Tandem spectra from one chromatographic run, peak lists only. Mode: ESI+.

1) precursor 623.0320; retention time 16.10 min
strong (>30%): 184.0735 289.9434 331.9542 393.9692 540.0071

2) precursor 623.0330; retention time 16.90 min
strong (>30%): 184.0739 393.9699 540.0062

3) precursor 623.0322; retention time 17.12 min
strong (>30%): 184.0736 331.9524 393.9707 415.9724 540.0068

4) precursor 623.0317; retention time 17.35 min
strong (>30%): 184.0735 393.9715 540.0065

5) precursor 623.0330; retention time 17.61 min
strong (>30%): 184.0740 393.9727 475.9929 540.0058

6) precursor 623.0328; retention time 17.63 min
strong (>30%): 184.0734 393.9698 540.0065

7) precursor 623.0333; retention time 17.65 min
strong (>30%): 184.0740 393.9718 455.9883 540.0060

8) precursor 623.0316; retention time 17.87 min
strong (>30%): 184.0731 331.9537 393.9691 540.0065
medium (5-30%): 415.9722

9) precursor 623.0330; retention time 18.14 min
strong (>30%): 184.0743 393.9708 540.0056
medium (5-30%): 331.9542 455.9901

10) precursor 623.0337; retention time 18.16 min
strong (>30%): 184.0735 540.0065
medium (5-30%): 331.9548 393.9691

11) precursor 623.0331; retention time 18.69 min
strong (>30%): 184.0737 393.9706 540.0052
medium (5-30%): 331.9538

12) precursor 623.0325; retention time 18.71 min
strong (>30%): 184.0733 393.9699 540.0079
medium (5-30%): 331.9543

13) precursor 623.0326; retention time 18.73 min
strong (>30%): 184.0736 393.9713 455.9884 540.0062 623.0300
medium (5-30%): 331.9553

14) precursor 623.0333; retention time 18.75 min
strong (>30%): 184.0739 223.0522 279.1157 393.9700 477.9898 540.0063 565.2450 623.0295
medium (5-30%): 331.9542 415.9721

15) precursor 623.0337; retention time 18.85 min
strong (>30%): 223.0524 271.2062 279.1146 453.1238 509.1856 565.2477
medium (5-30%): 159.0814 184.0734 215.1431 335.1774 397.0602
weak (<5%): 83.0490

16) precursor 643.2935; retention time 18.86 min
strong (>30%): 643.2916
medium (5-30%): 262.2542 518.4925
weak (<5%): 280.2631

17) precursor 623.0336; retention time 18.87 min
strong (>30%): 223.0522 271.2057 279.1147 453.1233 509.1860 565.2468
medium (5-30%): 159.0814 184.0743 335.1783 540.0058

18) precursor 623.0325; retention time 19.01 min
strong (>30%): 184.0738 393.9691 540.0049
medium (5-30%): 331.9541

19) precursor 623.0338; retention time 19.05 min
strong (>30%): 184.0731 393.9706 455.9870 540.0051
medium (5-30%): 331.9532

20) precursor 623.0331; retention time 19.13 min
strong (>30%): 184.0736 393.9713 540.0056
medium (5-30%): 331.9539 415.9729

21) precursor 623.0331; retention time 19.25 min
strong (>30%): 184.0729 393.9698 455.9873 540.0050
medium (5-30%): 289.9432 331.9537

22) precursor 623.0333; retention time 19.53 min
strong (>30%): 184.0730 331.9551 393.9700 540.0080

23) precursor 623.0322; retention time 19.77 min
strong (>30%): 184.0737 331.9547 393.9716 455.9866 540.0067

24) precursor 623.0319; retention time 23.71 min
strong (>30%): 184.0728 393.9708 540.0061
medium (5-30%): 331.9542

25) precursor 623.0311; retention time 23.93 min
strong (>30%): 184.0736 331.9528 393.9711 540.0063

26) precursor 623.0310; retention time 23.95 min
strong (>30%): 184.0730 331.9554 393.9711 540.0058

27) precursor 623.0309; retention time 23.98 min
strong (>30%): 184.0730 351.9612 393.9703 540.0059

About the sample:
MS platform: impact II
Study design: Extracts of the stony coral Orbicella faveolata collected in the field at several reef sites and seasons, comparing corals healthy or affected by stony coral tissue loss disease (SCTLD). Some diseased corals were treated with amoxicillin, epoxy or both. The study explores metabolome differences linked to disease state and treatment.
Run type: blank
Study: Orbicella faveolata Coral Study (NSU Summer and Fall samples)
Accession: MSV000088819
